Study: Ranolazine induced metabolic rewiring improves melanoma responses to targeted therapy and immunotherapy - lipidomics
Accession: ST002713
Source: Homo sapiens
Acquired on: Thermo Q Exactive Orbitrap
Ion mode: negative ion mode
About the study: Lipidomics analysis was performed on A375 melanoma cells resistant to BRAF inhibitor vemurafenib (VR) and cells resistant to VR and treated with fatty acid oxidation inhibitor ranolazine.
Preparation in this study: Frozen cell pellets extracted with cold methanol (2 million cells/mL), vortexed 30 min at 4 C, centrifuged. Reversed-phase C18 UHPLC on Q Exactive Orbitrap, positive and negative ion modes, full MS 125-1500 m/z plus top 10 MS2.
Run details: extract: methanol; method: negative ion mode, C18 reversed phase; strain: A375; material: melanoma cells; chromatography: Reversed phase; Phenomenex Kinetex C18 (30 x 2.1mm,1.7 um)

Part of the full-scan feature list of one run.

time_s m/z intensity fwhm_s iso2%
102 229.025 2.6e4 77 -
102 343.177 1.5e4 39 -
102 132.899 9.7e3 26 -
102 373.223 9.6e3 3 -
102 162.893 7.1e3 2 -
103 389.255 1.3e4 18 -
103 391.198 8.9e3 3 -
103 397.260 8.5e3 6 -
103 489.250 1.1e4 10 -
103 313.203 1.1e4 46 -
103 459.224 1.1e4 17 -
103 152.034 9.6e3 6 -
103 357.265 9.6e3 7 -
103 139.039 8.9e3 6 -
104 415.307 9.7e3 2 -
104 501.666 1.4e5 3 -
104 487.255 1.0e4 8 -
104 284.223 9.5e3 2 -
105 303.182 1.1e4 7 -
105 172.097 9.3e3 3 -
105 348.276 9.1e3 5 -
105 167.107 7.7e3 3 -
105 144.066 1.1e4 21 -
105 299.007 1.0e4 19 -
105 443.266 9.8e3 7 -
105 239.067 9.6e3 5 -
105 427.234 8.5e3 3 -
105 503.287 8.5e3 5 -
105 642.329 2.3e4 3 -
105 367.046 1.6e4 3 -
105 180.923 1.4e4 64 -
105 321.174 1.2e4 4 -
105 144.110 1.2e4 72 -
105 572.098 8.0e3 2 -
105 216.124 7.6e3 5 -
105 361.224 7.3e3 3 -
106 502.082 6.4e4 3 33
106 256.200 3.4e4 27 -
106 494.253 1.0e4 4 -
106 433.245 9.8e3 13 -
